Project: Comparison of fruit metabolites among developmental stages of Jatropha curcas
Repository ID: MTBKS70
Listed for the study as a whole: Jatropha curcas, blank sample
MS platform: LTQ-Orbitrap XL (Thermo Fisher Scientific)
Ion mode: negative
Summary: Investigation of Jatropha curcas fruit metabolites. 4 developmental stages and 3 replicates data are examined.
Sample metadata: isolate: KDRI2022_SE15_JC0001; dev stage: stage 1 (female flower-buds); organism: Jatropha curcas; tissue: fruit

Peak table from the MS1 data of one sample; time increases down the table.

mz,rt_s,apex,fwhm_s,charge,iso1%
799.235,385,1.9e5,7,-,-
539.138,385,1.6e5,10,-,-
819.261,386,1.2e6,9,1,33
549.166,386,1.1e6,15,1,18
521.172,386,8.6e5,12,1,23
439.085,386,8.3e5,15,1,13
507.156,386,8.0e5,22,1,16
1201.394,386,5.4e5,9,1,36
535.151,386,4.3e5,12,1,26
771.240,386,3.6e5,10,1,28
641.214,386,3.2e5,9,-,-
886.303,386,2.3e5,10,-,-
1113.355,386,1.9e5,7,-,-
132.067,386,1.5e5,20,-,-
563.146,388,8.3e5,12,1,22
891.283,388,6.9e5,9,1,32
474.182,388,5.3e5,10,1,13
404.104,388,2.4e5,12,1,17
816.298,388,2.1e5,7,-,-
1161.377,388,2.0e5,7,-,-
881.253,388,1.4e5,9,-,-
561.078,390,1.2e6,10,1,18
1025.340,390,1.2e6,7,1,32
1071.345,390,1.0e6,7,1,35
781.203,390,6.7e5,12,1,34
1061.317,390,6.1e5,10,1,44
1070.336,390,4.7e5,7,2,97
514.177,390,4.5e5,7,1,14
903.193,390,4.2e5,10,1,27
1293.419,390,3.5e5,9,1,57
1241.394,390,3.4e5,7,2,111
1412.953,390,3.2e5,7,-,-
1123.317,390,2.5e5,10,1,49
531.156,390,2.4e5,10,-,-
1413.458,390,2.3e5,7,-,-
699.219,390,2.1e5,10,1,18
856.293,390,2.0e5,7,-,-
1074.325,390,1.6e5,7,2,68
488.161,390,1.5e5,10,-,-
899.280,390,1.5e5,7,-,-
903.266,390,1.5e5,9,-,-
551.146,390,1.5e5,14,-,-
759.240,390,1.4e5,7,-,-
1374.448,390,1.4e5,9,1,50
439.076,392,7.0e5,17,1,14
1032.333,392,6.2e5,10,1,43
677.177,392,3.0e5,12,2,54
813.191,392,2.8e5,9,1,24
189.040,392,2.3e5,12,-,-
491.125,392,2.1e5,8,-,-
359.083,392,2.1e5,7,-,-
471.075,392,2.0e5,12,-,-
667.193,392,1.8e5,12,-,-
781.186,392,1.8e5,14,-,-
1019.293,392,1.7e5,15,2,87
371.083,392,1.7e5,10,-,-
848.235,392,1.5e5,15,2,97
313.041,393,6.3e5,7,-,-
348.102,393,5.8e5,18,1,18
149.009,393,2.8e5,11,-,-
157.037,393,2.8e5,7,-,-
488.198,393,2.5e5,7,-,-
1275.409,393,2.0e5,6,-,-
547.162,393,1.4e5,7,-,-
403.109,395,1.3e6,8,1,13
768.137,395,1.1e6,8,1,25
875.288,395,8.8e5,8,1,41
383.083,395,7.3e5,10,-,-
327.093,395,7.0e5,8,1,14
701.235,395,5.6e5,6,-,-
459.135,395,4.9e5,10,-,-
445.156,395,3.5e5,16,1,17
205.046,395,2.8e5,8,-,-
581.193,395,2.4e5,8,-,-
604.069,395,2.0e5,10,-,-
259.022,395,1.9e5,10,-,-
913.267,395,1.8e5,11,1,38
655.229,395,1.7e5,6,-,-
349.100,395,1.7e5,5,-,-
1110.253,395,1.6e5,6,-,-
1355.361,395,1.6e5,11,1,91
545.219,395,1.4e5,6,-,-
381.104,395,1.4e5,8,-,-
533.186,395,1.4e5,10,-,-
572.154,395,1.4e5,6,-,-
1013.246,396,1.0e6,14,1,37
313.114,396,4.8e5,6,-,-
847.293,396,4.2e5,6,1,34
905.298,396,3.7e5,8,1,39
540.165,396,3.6e5,22,1,29
503.161,396,3.5e5,14,1,20
505.141,396,2.8e5,8,-,-
349.090,396,2.7e5,8,-,-
411.025,396,2.7e5,23,-,-
662.223,396,2.3e5,8,1,41
429.124,396,1.9e5,12,-,-
399.114,396,1.6e5,22,-,-
413.022,396,1.4e5,22,-,-
412.146,398,1.1e6,8,1,15
740.142,398,4.7e5,8,1,24
783.240,398,3.7e5,8,1,27
395.167,398,3.3e5,8,-,-
411.081,398,2.8e5,8,-,-
763.191,398,2.4e5,9,1,30
1021.383,398,1.4e5,11,1,49
383.109,399,9.6e5,9,-,-
481.096,399,2.8e5,9,-,-
191.063,399,2.7e5,10,-,-
1017.277,399,2.3e5,12,1,42
735.196,399,2.2e5,6,-,-
1037.340,399,2.1e5,8,1,45
989.282,399,2.1e5,7,1,39
383.095,399,1.9e5,10,-,-
368.066,399,1.4e5,9,-,-
574.198,399,1.4e5,6,-,-
366.104,399,1.4e5,12,-,-
421.075,401,1.2e6,9,1,15
289.033,401,1.1e6,12,1,8
525.112,401,8.8e5,7,1,15
289.023,401,3.6e5,10,-,-
369.104,401,3.1e5,12,-,-
431.140,401,2.0e5,11,-,-
174.041,401,1.6e5,12,-,-
717.176,401,1.6e5,7,-,-
618.085,401,1.6e5,9,-,-
493.177,402,4.1e5,9,1,19
867.225,402,2.9e5,9,1,31
236.077,402,2.3e5,9,-,-
428.141,402,2.3e5,9,-,-
683.225,402,2.0e5,7,-,-
777.277,402,1.7e5,7,1,30
179.051,402,1.6e5,14,-,-
425.141,402,1.4e5,7,-,-
670.219,404,5.7e5,9,1,25
336.093,404,4.3e5,9,-,-
642.224,404,4.0e5,7,1,25
409.075,404,3.6e5,7,-,-
832.272,404,2.4e5,7,-,-
227.033,404,2.1e5,22,-,-
191.067,404,1.5e5,10,-,-
658.220,405,2.2e5,8,-,-
558.122,405,2.1e5,6,-,-
546.123,405,1.6e5,6,-,-
630.224,405,1.4e5,6,-,-
794.261,407,3.1e5,6,-,-
285.082,407,2.6e5,12,-,-
418.099,407,2.5e5,8,-,-
112.988,407,2.4e5,8,-,-
496.166,407,2.4e5,6,-,-
1150.294,407,2.1e5,12,-,-
807.267,407,1.5e5,6,-,-
242.067,408,7.7e5,6,1,10
949.257,408,6.3e5,9,1,41
465.151,408,3.6e5,6,1,18
1064.330,408,3.3e5,11,1,50
552.156,408,2.8e5,8,1,24
689.204,408,2.8e5,6,-,-
138.056,408,2.5e5,8,-,-
826.251,408,2.1e5,6,-,-
797.256,408,1.8e5,8,-,-
1086.305,408,1.8e5,6,-,-
226.036,410,5.1e5,9,-,-
145.014,410,3.3e5,25,-,-
406.099,410,3.1e5,8,-,-
360.093,410,2.8e5,8,-,-
394.135,410,2.7e5,8,-,-
172.017,410,2.2e5,8,-,-
397.098,410,1.9e5,18,-,-
398.120,410,1.9e5,6,-,-
310.057,410,1.8e5,6,-,-
342.083,410,1.7e5,6,-,-
589.161,410,1.5e5,9,-,-
129.019,412,1.1e6,21,1,6
259.022,412,9.0e5,8,1,5
723.219,412,6.3e5,8,1,25
112.988,412,5.6e5,16,-,-
111.009,412,5.2e5,25,-,-
202.072,412,4.0e5,8,-,-
261.073,412,3.5e5,8,-,-
1196.372,412,2.8e5,10,1,61
879.115,412,2.7e5,8,-,-
651.198,412,2.6e5,18,1,29
373.071,412,2.2e5,8,-,-
1075.319,412,2.1e5,10,1,54
286.093,412,2.1e5,14,-,-
485.150,412,1.7e5,10,-,-
615.224,412,1.6e5,6,-,-
426.125,412,1.5e5,6,-,-
365.156,413,9.3e5,8,1,13
572.155,413,7.5e5,10,1,25
348.102,413,7.5e5,14,1,21
471.135,413,5.5e5,16,1,26
443.015,413,5.2e5,10,1,10
310.140,413,5.2e5,6,-,-
275.088,413,1.7e5,6,-,-
207.060,413,1.7e5,16,-,-
267.072,413,1.6e5,11,-,-
394.107,413,1.5e5,14,-,-
346.114,415,7.9e5,6,1,15
379.135,415,7.2e5,6,-,-
353.156,415,3.4e5,8,-,-
522.202,415,2.9e5,8,-,-
263.088,415,1.9e5,8,-,-
393.062,415,1.9e5,8,-,-
779.293,415,1.9e5,8,-,-
515.208,415,1.6e5,6,-,-
343.124,415,1.5e5,8,-,-
439.085,415,1.5e5,6,-,-
347.193,417,1.0e6,8,-,-
299.062,417,7.0e5,10,-,-
457.096,417,5.1e5,8,-,-
551.182,417,5.0e5,10,1,20
365.120,417,4.5e5,8,-,-
558.175,417,2.9e5,6,-,-
781.224,417,2.7e5,11,1,33
307.043,417,2.5e5,8,-,-
556.187,417,2.1e5,6,-,-
442.016,417,1.6e5,13,-,-
523.187,417,1.5e5,6,1,27
159.030,417,1.5e5,11,-,-
681.208,417,1.4e5,8,-,-
307.034,417,1.4e5,8,-,-
885.235,418,5.3e5,8,1,31
419.104,418,4.5e5,8,-,-
323.146,418,2.9e5,9,-,-
507.192,418,2.7e5,9,1,23
537.203,418,2.2e5,6,-,-
685.240,418,2.1e5,6,-,-
357.104,418,2.0e5,18,-,-
209.070,418,1.9e5,8,-,-
713.234,418,1.8e5,10,-,-
576.214,418,1.8e5,6,-,-
463.156,418,1.7e5,6,-,-
563.182,418,1.7e5,13,-,-
535.187,418,1.6e5,8,-,-
522.175,418,1.4e5,8,-,-
815.266,420,3.9e5,9,1,25
103.004,420,3.7e5,21,-,-
397.075,420,3.4e5,6,-,-
427.085,420,2.0e5,6,-,-
353.109,420,2.0e5,14,-,-
613.209,420,1.6e5,6,-,-
144.030,421,1.2e6,5,-,-
491.161,421,5.6e5,8,1,21
239.041,421,5.0e5,8,-,-
461.151,421,4.8e5,8,1,13
181.072,421,4.2e5,11,-,-
755.245,421,4.0e5,6,-,-
389.093,421,3.6e5,6,-,-
337.054,421,3.1e5,6,-,-
947.308,421,2.7e5,8,1,40
475.166,421,1.9e5,8,-,-
202.036,421,1.9e5,13,-,-
447.171,421,1.8e5,6,-,-
477.182,421,1.8e5,8,-,-
247.022,421,1.8e5,6,-,-
625.219,421,1.7e5,10,-,-
498.155,421,1.4e5,8,-,-
887.287,423,8.4e5,6,-,-
163.025,423,6.4e5,11,-,-
294.083,423,6.4e5,6,-,-
221.030,423,5.8e5,6,-,-
359.083,423,5.1e5,6,-,-
653.214,423,4.7e5,6,-,-
917.298,423,4.5e5,6,-,-
547.151,423,2.9e5,6,-,-
412.073,423,2.6e5,5,-,-
683.224,423,2.4e5,10,-,-
288.987,423,2.0e5,6,-,-
383.046,424,1.2e6,5,-,-
323.028,424,1.2e6,6,-,-
226.996,424,1.0e6,6,-,-
540.129,424,1.0e6,6,-,-
515.055,424,9.7e5,6,-,-
648.198,424,9.0e5,6,-,-
783.240,424,8.7e5,8,1,34
1075.319,424,7.9e5,6,1,40
517.140,424,5.7e5,6,-,-
365.036,424,4.9e5,5,-,-
354.067,424,4.2e5,8,-,-
145.034,424,4.1e5,5,-,-
368.083,424,4.1e5,6,-,-
456.135,424,4.0e5,5,-,-
661.113,424,4.0e5,5,-,-
410.989,424,4.0e5,6,-,-
841.245,424,3.9e5,7,1,35
549.166,424,3.1e5,10,-,-
649.182,424,2.9e5,5,-,-
603.177,424,2.7e5,6,-,-
324.093,424,2.6e5,8,-,-
228.993,424,2.6e5,6,-,-
142.999,424,2.3e5,10,-,-
175.025,424,2.2e5,6,-,-
355.051,424,1.9e5,10,-,-
533.078,424,1.9e5,6,-,-
283.067,424,1.6e5,14,-,-
965.260,424,1.6e5,8,-,-
635.203,424,1.5e5,8,-,-
295.067,424,1.4e5,8,-,-
473.150,426,1.0e6,7,-,-
177.040,426,8.3e5,10,-,-
643.172,426,6.7e5,6,1,18
605.192,426,5.9e5,8,1,20
193.072,426,5.2e5,7,-,-
723.219,426,4.5e5,8,-,-
190.036,426,4.0e5,7,-,-
811.235,426,3.6e5,5,-,-
943.277,426,2.9e5,7,1,45
327.093,426,2.7e5,8,-,-
721.203,426,2.3e5,8,-,-
473.114,426,1.7e5,5,-,-
1207.360,426,1.6e5,7,1,48
1237.372,426,1.5e5,5,-,-
913.267,426,1.4e5,13,-,-
343.051,426,1.4e5,10,-,-
163.061,426,1.4e5,8,-,-
871.255,428,9.5e5,10,-,-
796.122,428,8.0e5,8,1,23
637.182,428,6.4e5,8,1,27
455.104,428,5.9e5,6,1,17
232.046,428,4.6e5,8,-,-
459.135,428,4.3e5,6,-,-
857.240,428,4.3e5,6,1,27
777.193,428,3.8e5,6,1,34
480.076,428,3.7e5,6,-,-
739.214,428,3.5e5,8,-,-
431.140,428,3.4e5,11,-,-
133.019,428,2.9e5,18,-,-
1033.308,428,2.7e5,6,1,40
321.057,428,2.5e5,8,-,-
457.049,428,2.5e5,8,-,-
370.098,428,2.3e5,11,-,-
445.119,428,2.3e5,10,-,-
146.046,428,2.2e5,10,-,-
855.225,428,2.1e5,8,1,46
737.235,428,2.0e5,8,-,-
854.128,428,1.9e5,6,-,-
324.057,428,1.6e5,8,-,-
929.260,428,1.6e5,13,-,-
653.032,429,1.1e6,10,1,21
154.998,429,2.9e5,13,-,-
116.007,429,2.8e5,16,-,-
313.077,429,2.2e5,30,-,-
469.119,429,2.1e5,10,-,-
117.019,429,1.8e5,11,-,-
809.183,429,1.6e5,8,-,-
133.009,431,3.7e5,6,-,-
133.011,431,3.2e5,19,-,-
133.007,431,1.8e5,11,-,-
133.020,431,1.8e5,11,-,-
133.021,431,1.7e5,15,-,-
133.018,433,3.6e5,18,-,-
275.021,433,2.4e5,16,-,-
259.057,433,1.5e5,8,-,-
133.005,433,1.4e5,10,-,-
765.229,434,1.6e5,16,1,32
230.991,436,2.9e5,49,-,-
362.996,436,1.8e5,15,-,-
395.093,436,1.8e5,10,-,-
1223.294,436,1.6e5,8,1,55
649.099,437,2.5e5,17,1,22
230.981,437,1.9e5,54,-,-
261.072,437,1.8e5,12,-,-
709.110,437,1.5e5,13,-,-
475.129,439,2.8e5,51,-,-
218.030,439,2.3e5,12,-,-
306.989,439,1.6e5,49,-,-
325.077,442,2.3e5,30,-,-
208.054,442,1.5e5,24,-,-
101.024,444,1.2e6,22,1,3
188.056,444,5.0e5,14,-,-
322.077,444,2.3e5,15,-,-
316.991,447,3.8e5,15,-,-
337.040,447,2.2e5,14,-,-
279.035,447,2.2e5,17,-,-
975.339,447,1.4e5,15,-,-
103.004,449,4.8e5,19,-,-
239.077,449,3.1e5,49,-,-
160.956,451,8.3e5,23,-,-
237.025,451,2.9e5,22,-,-
237.061,451,1.6e5,58,-,-
225.065,451,1.4e5,14,-,-
260.965,458,2.6e5,44,-,-
476.968,459,2.1e5,48,-,-
289.017,468,3.4e5,48,-,-
429.124,468,2.2e5,29,-,-
423.025,468,1.4e5,46,-,-
963.340,471,7.5e5,49,1,34
747.408,471,5.1e5,34,1,38
290.993,477,1.6e5,51,-,-
209.066,478,2.0e5,68,-,-
281.087,483,2.1e5,17,-,-
337.040,485,1.7e5,35,-,-
145.014,492,9.5e5,16,1,7
374.996,492,1.5e5,25,-,-
128.959,494,2.4e5,25,-,-
269.051,494,1.4e5,39,-,-
219.051,496,5.3e5,35,1,9
215.032,496,2.5e5,53,-,-
927.281,496,2.3e5,25,1,41
